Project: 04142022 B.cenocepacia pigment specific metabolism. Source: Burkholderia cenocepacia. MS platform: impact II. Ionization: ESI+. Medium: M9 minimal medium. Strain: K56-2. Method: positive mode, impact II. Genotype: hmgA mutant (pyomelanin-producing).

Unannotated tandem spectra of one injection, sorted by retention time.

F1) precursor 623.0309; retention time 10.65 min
623.0300, 1.000
540.0056, 0.883
477.9896, 0.425
475.9959, 0.435
393.9686, 0.325

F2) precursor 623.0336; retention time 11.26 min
623.0312, 1.000
540.0068, 0.979
475.9957, 0.351
413.9768, 0.265
393.9701, 0.335

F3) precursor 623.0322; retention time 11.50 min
623.0310, 1.000
540.0064, 0.886
455.9882, 0.313

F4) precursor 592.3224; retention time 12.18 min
592.3203, 1.000
105.0693, 0.156

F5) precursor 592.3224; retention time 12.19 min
592.3195, 1.000
105.0690, 0.107

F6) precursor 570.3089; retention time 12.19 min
570.3072, 1.000
105.0697, 0.245
89.0602, 0.031

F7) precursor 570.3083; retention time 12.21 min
570.3069, 1.000
105.0694, 0.189

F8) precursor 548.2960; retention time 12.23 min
548.2937, 1.000
105.0693, 0.170

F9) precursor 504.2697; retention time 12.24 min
504.2696, 1.000
106.0730, 0.044
105.0697, 0.472
89.0591, 0.051

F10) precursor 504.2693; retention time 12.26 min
504.2688, 1.000
106.0733, 0.031
105.0698, 0.248

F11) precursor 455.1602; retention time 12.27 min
455.1587, 1.000
135.0816, 0.047
119.0850, 0.045

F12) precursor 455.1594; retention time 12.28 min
455.1598, 1.000
135.0805, 0.043
119.0858, 0.069

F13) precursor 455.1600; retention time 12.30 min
455.1588, 1.000
135.0802, 0.043
119.0852, 0.093

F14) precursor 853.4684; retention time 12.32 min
853.4696, 1.000
419.1832, 0.018

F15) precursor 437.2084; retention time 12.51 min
437.2078, 1.000
307.1375, 0.721
298.1316, 0.250
297.0645, 0.327
279.1078, 0.158
279.0542, 0.274
261.0436, 0.334
204.9805, 0.167
195.0133, 0.238
186.0078, 0.137

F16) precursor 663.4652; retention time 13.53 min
663.4653, 1.000

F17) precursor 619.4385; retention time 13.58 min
619.4388, 1.000

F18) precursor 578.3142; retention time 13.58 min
578.3126, 1.000
576.4143, 0.057
105.0698, 0.091

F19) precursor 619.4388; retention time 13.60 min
619.4384, 1.000
105.0700, 0.055

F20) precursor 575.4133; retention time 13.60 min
575.4124, 1.000
105.0697, 0.085

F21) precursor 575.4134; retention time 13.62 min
575.4120, 1.000
105.0701, 0.053

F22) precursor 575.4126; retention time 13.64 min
575.4125, 1.000
105.0703, 0.071

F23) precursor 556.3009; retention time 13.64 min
556.2984, 1.000
105.0696, 0.226
89.0597, 0.051

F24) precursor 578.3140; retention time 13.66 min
578.3118, 1.000
576.4165, 0.136
301.1415, 0.050
105.0700, 0.088

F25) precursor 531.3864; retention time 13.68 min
531.3864, 1.000
105.0703, 0.048

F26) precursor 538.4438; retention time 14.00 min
538.4424, 1.000
491.4434, 0.164
473.4327, 0.055
418.3737, 0.095
417.3695, 0.410
378.3419, 0.170
377.3398, 0.649
352.3244, 0.086
351.3234, 0.343
83.0855, 0.051

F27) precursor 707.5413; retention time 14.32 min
366.2695, 0.235
366.1965, 0.090
365.2664, 1.000
365.1931, 0.469
115.0875, 0.035

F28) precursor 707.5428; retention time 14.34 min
366.2698, 0.236
366.1977, 0.131
365.2663, 1.000
365.1933, 0.693
115.0868, 0.039

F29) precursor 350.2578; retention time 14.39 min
350.2567, 1.000
295.1932, 0.241
231.1438, 0.455
131.0013, 0.496
112.0279, 0.635

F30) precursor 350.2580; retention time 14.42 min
350.2575, 1.000
231.1441, 0.478
223.0485, 0.181
149.0118, 0.199
131.0013, 0.500
112.0276, 0.748
